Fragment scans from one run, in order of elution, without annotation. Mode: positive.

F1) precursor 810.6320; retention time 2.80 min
188.091 : 100%; 170.083 : 62%; 421.156 : 57%; 608.243 : 50%; 188.099 : 38%; 609.224 : 36%; 138.054 : 31%; 608.222 : 28%; 298.138 : 19%; 263.146 : 15%; 767.329 : 15%; 405.150 : 14%; 128.070 : 14%; 610.238 : 13%

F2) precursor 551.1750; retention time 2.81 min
489.181 : 100%; 350.091 : 85%; 213.077 : 56%; 301.092 : 53%; 327.054 : 53%; 188.040 : 45%; 411.433 : 45%; 512.753 : 45%; 131.127 : 44%; 354.160 : 42%; 393.119 : 42%; 463.078 : 42%; 214.075 : 41%; 516.589 : 41%

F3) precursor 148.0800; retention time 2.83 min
120.083 : 100%; 133.096 : 23%; 118.068 : 21%; 121.064 : 19%; 77.041 : 18%; 91.053 : 18%; 120.095 : 18%; 130.064 : 17%; 146.101 : 17%; 121.086 : 17%; 131.073 : 16%; 107.076 : 15%; 92.055 : 14%; 132.084 : 11%

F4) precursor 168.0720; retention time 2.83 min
150.094 : 100%; 105.068 : 13%; 107.073 : 11%; 93.057 : 11%; 107.049 : 11%; 91.064 : 9%; 84.963 : 9%; 107.080 : 8%; 109.065 : 8%; 77.037 : 8%; 117.058 : 8%; 134.058 : 7%; 121.055 : 7%; 110.067 : 6%

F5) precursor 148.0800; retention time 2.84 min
120.086 : 100%; 120.079 : 73%; 132.079 : 31%; 91.058 : 31%; 78.056 : 26%; 133.088 : 25%; 77.040 : 22%; 106.062 : 21%; 91.052 : 20%; 133.096 : 19%; 132.085 : 18%; 79.055 : 17%; 88.982 : 17%; 129.068 : 17%

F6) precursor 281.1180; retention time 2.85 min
147.092 : 100%; 148.096 : 11%; 156.057 : 7%; 263.140 : 7%; 203.049 : 6%; 206.116 : 5%; 139.047 : 4%; 136.048 : 4%; 197.105 : 4%; 193.124 : 4%; 202.049 : 4%; 81.075 : 4%; 110.102 : 4%; 121.089 : 3%

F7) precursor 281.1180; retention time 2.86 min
147.092 : 100%; 148.098 : 10%; 113.048 : 3%; 135.094 : 3%; 228.084 : 3%; 134.099 : 3%; 164.128 : 3%; 203.051 : 3%; 121.061 : 2%; 136.066 : 2%; 222.158 : 2%; 95.093 : 2%; 106.067 : 2%; 111.084 : 2%

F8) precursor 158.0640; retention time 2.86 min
143.074 : 100%; 115.054 : 55%; 91.054 : 13%; 142.063 : 12%; 116.058 : 9%; 117.059 : 8%; 144.077 : 8%; 142.072 : 7%; 130.068 : 5%; 156.078 : 5%; 116.064 : 4%; 91.062 : 3%; 98.098 : 3%; 79.058 : 2%

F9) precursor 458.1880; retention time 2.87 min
296.164 : 100%; 296.152 : 31%; 297.170 : 11%; 395.071 : 4%; 153.137 : 4%; 297.152 : 3%; 373.736 : 3%; 215.149 : 3%; 98.062 : 3%; 342.074 : 3%; 397.147 : 3%; 162.108 : 2%; 279.112 : 2%; 372.100 : 2%

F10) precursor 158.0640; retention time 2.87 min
143.073 : 100%; 115.055 : 65%; 142.064 : 13%; 116.059 : 11%; 91.056 : 11%; 144.082 : 5%; 140.048 : 5%; 117.057 : 5%; 156.083 : 5%; 144.074 : 4%; 116.069 : 3%; 79.060 : 3%; 142.073 : 2%; 77.035 : 2%

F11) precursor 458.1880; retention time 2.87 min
296.159 : 100%; 297.169 : 25%; 430.106 : 9%; 297.154 : 7%; 254.922 : 6%; 377.168 : 5%; 286.987 : 5%; 375.071 : 5%; 361.778 : 5%; 340.111 : 5%; 298.178 : 4%; 339.106 : 4%; 295.182 : 4%; 163.041 : 4%

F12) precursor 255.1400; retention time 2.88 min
173.093 : 100%; 155.078 : 95%; 137.068 : 64%; 155.086 : 56%; 109.076 : 34%; 95.060 : 33%; 109.086 : 25%; 237.163 : 22%; 67.056 : 17%; 137.077 : 15%; 96.048 : 15%; 149.022 : 15%; 184.055 : 14%; 113.063 : 14%

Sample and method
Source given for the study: cover crops
Preparation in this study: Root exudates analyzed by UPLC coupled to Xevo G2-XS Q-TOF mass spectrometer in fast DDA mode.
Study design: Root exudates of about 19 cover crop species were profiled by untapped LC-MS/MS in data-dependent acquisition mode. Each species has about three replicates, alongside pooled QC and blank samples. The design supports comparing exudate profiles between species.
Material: root exudate
Data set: CoverCrop RootExudates LCMS/MS DDA
Keywords: cover crops
